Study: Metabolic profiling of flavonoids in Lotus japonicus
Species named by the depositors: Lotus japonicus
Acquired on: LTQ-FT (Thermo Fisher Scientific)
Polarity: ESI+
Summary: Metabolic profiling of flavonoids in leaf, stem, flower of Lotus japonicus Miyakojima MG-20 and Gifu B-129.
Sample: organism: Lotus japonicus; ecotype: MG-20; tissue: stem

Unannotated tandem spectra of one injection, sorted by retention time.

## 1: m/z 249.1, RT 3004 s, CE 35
- MAIN PEAKS, over 25%: 173.0 / 115.0
- OTHER PEAKS, up to 25%: 231.0 / 175.1 / 117.1 / 101.1

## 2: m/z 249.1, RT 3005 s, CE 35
- MAIN PEAKS, over 25%: 173.0 / 115.1
- OTHER PEAKS, up to 25%: 231.1 / 175.2 / 174.1 / 117.1 / 101.0

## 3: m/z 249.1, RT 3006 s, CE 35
- MAIN PEAKS, over 25%: 173.1 / 114.9
- OTHER PEAKS, up to 25%: 231.0 / 175.1 / 174.3 / 117.1 / 101.1

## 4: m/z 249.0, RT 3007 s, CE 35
- MAIN PEAKS, over 25%: 173.0 / 114.9
- OTHER PEAKS, up to 25%: 231.0 / 175.1 / 117.0 / 101.0

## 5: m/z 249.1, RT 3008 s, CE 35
- MAIN PEAKS, over 25%: 173.0 / 115.1
- OTHER PEAKS, up to 25%: 230.9 / 175.1 / 117.1 / 101.0

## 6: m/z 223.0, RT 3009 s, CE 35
- MAIN PEAKS, over 25%: 207.0
- OTHER PEAKS, up to 25%: 209.0 / 208.0

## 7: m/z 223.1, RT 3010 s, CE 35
- MAIN PEAKS, over 25%: 207.0
- OTHER PEAKS, up to 25%: 209.0 / 208.0

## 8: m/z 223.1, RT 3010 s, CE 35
- MAIN PEAKS, over 25%: 207.0
- OTHER PEAKS, up to 25%: 209.1 / 208.1

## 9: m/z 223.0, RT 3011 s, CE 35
- MAIN PEAKS, over 25%: 207.0
- OTHER PEAKS, up to 25%: 209.0 / 208.0

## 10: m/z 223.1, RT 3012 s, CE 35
- MAIN PEAKS, over 25%: 207.1
- OTHER PEAKS, up to 25%: 209.1 / 208.1

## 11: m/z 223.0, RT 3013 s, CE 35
- MAIN PEAKS, over 25%: 207.0
- OTHER PEAKS, up to 25%: 209.0 / 208.0

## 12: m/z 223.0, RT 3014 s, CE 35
- MAIN PEAKS, over 25%: 207.1
- OTHER PEAKS, up to 25%: 209.0 / 208.0
